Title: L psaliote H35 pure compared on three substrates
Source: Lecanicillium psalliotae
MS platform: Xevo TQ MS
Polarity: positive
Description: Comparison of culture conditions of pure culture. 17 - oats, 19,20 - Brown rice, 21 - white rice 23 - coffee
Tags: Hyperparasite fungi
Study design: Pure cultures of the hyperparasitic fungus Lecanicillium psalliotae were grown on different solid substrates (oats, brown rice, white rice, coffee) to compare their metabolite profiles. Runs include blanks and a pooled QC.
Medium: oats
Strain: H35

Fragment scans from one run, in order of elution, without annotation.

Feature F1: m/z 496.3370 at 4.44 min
478.3501 = 999
236.1494 = 907
479.3528 = 341
237.1526 = 84
480.3718 = 55
313.1144 = 47
355.1524 = 44
144.1019 = 43
480.3452 = 37
479.2802 = 36
481.3232 = 29
481.2866 = 27
313.1015 = 26
489.8310 = 25
480.2612 = 22
414.1347 = 21
481.1070 = 21
251.0773 = 20
477.2629 = 20

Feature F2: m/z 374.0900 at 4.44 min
333.0674 = 999
346.1294 = 871
318.0637 = 862
355.0690 = 713
357.2524 = 577
356.0782 = 393
241.9070 = 315
229.1475 = 311
333.1396 = 301
334.1526 = 287
333.1589 = 286
239.9133 = 277
251.1760 = 272
357.2185 = 264
267.0019 = 257
334.0670 = 252
253.1978 = 252
244.1952 = 245
316.2844 = 245
359.0993 = 226
310.1197 = 225

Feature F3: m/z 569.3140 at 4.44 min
488.0984 = 999
248.0921 = 933
489.0988 = 317
531.2325 = 232
527.2217 = 220
249.0930 = 184
551.2643 = 180
552.1356 = 157
251.0796 = 138
551.1336 = 134
456.1949 = 134
380.1071 = 129
551.3018 = 127
432.1497 = 120
529.2214 = 117
528.3046 = 117
397.2084 = 114
380.1237 = 114
550.1903 = 109
532.1573 = 107
534.1788 = 104

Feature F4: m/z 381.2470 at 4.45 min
381.2454 = 999
314.1973 = 618
339.1676 = 468
244.1953 = 320
299.1393 = 221
347.1314 = 190
339.1815 = 190
343.0539 = 178
363.2331 = 176
365.0626 = 175
253.1937 = 174
301.1282 = 169
244.1825 = 156
344.1331 = 153
307.1124 = 147
301.0453 = 143
320.2613 = 135
311.1380 = 133
341.0166 = 132
341.1140 = 128

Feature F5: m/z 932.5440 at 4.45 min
134.0603 = 999
152.0706 = 248
469.3316 = 106
487.3406 = 87
135.0629 = 82
638.4043 = 77
428.1543 = 59
451.3187 = 55
106.0654 = 41
620.3940 = 36
266.1021 = 33
470.3351 = 33
116.0500 = 32
639.4023 = 31
488.3456 = 31
153.0743 = 22
296.1149 = 22

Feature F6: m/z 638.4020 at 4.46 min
134.0609 = 999
638.4030 = 463
152.0711 = 333
135.0645 = 73
619.2338 = 71
469.3255 = 70
487.3453 = 53
106.0666 = 53
620.2354 = 50
116.0517 = 39
462.1595 = 38
91.0528 = 35
434.1655 = 35
621.2475 = 30
376.1597 = 29
470.3328 = 29
622.2359 = 28
463.1617 = 28
205.1629 = 26
175.1491 = 21

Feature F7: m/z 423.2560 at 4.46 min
407.2932 = 999
405.2792 = 895
406.2801 = 291
335.1993 = 253
299.1714 = 240
283.1706 = 237
275.2010 = 218
409.2718 = 200
409.3071 = 199
390.1365 = 197
225.1267 = 191
389.2783 = 178
381.2380 = 175
93.0678 = 164
407.1893 = 163
362.2546 = 161
123.1157 = 158
197.1313 = 157
377.2812 = 153
297.1823 = 146
194.1071 = 143
279.1720 = 143

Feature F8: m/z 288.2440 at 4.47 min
229.1217 = 999
187.1109 = 499
257.1161 = 404
201.1250 = 185
215.1054 = 177
230.1239 = 115
189.0909 = 92
258.1232 = 80
251.0456 = 78
257.1331 = 75
216.1149 = 63
274.1205 = 58
273.1596 = 57
260.0562 = 52
221.1351 = 44
185.1316 = 42
273.1760 = 42
188.1128 = 42
173.1336 = 41
234.0745 = 41
214.0975 = 40
272.1704 = 38

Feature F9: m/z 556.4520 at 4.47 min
515.2899 = 999
496.3607 = 964
429.1038 = 829
541.3481 = 697
472.0835 = 626
183.1532 = 462
454.0803 = 454
539.3367 = 443
538.3309 = 420
248.0984 = 414
497.3635 = 411
524.2740 = 394
515.2206 = 378
523.2218 = 360
539.2348 = 359
512.2096 = 342

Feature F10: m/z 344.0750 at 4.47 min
257.0067 = 999
326.2699 = 898
245.1997 = 467
274.0304 = 277
303.0993 = 233
171.1145 = 227
264.0212 = 216
329.1328 = 208
244.1933 = 202
327.0793 = 186
302.0987 = 186
329.2465 = 174
200.1086 = 166
258.0118 = 166
231.1823 = 161
165.1238 = 157
305.1458 = 156
264.0403 = 146
328.0420 = 137
327.2031 = 135
172.8607 = 133
316.0415 = 133

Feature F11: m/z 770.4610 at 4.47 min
466.3154 = 999
134.0647 = 707
448.3071 = 639
770.4688 = 550
134.0559 = 465
754.3952 = 299
152.0692 = 283
751.3706 = 235
755.3959 = 187
135.0630 = 174
467.3153 = 172
279.2415 = 160
525.1751 = 135
526.5931 = 134
730.2577 = 128
371.1548 = 120
264.1623 = 119
739.3910 = 115
445.1510 = 106
449.3130 = 105
97.0268 = 104
603.1696 = 102

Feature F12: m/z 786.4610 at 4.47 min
134.0576 = 999
632.2319 = 636
645.2654 = 329
152.0695 = 328
769.3479 = 319
680.1946 = 306
526.1163 = 301
650.2441 = 292
253.1242 = 267
631.2291 = 260
631.5439 = 252
131.0788 = 230
477.1894 = 228
468.6830 = 216
572.2854 = 216
105.0691 = 212
633.2347 = 212
632.2009 = 210
147.1135 = 208
577.1032 = 201
187.1456 = 195
402.1262 = 182
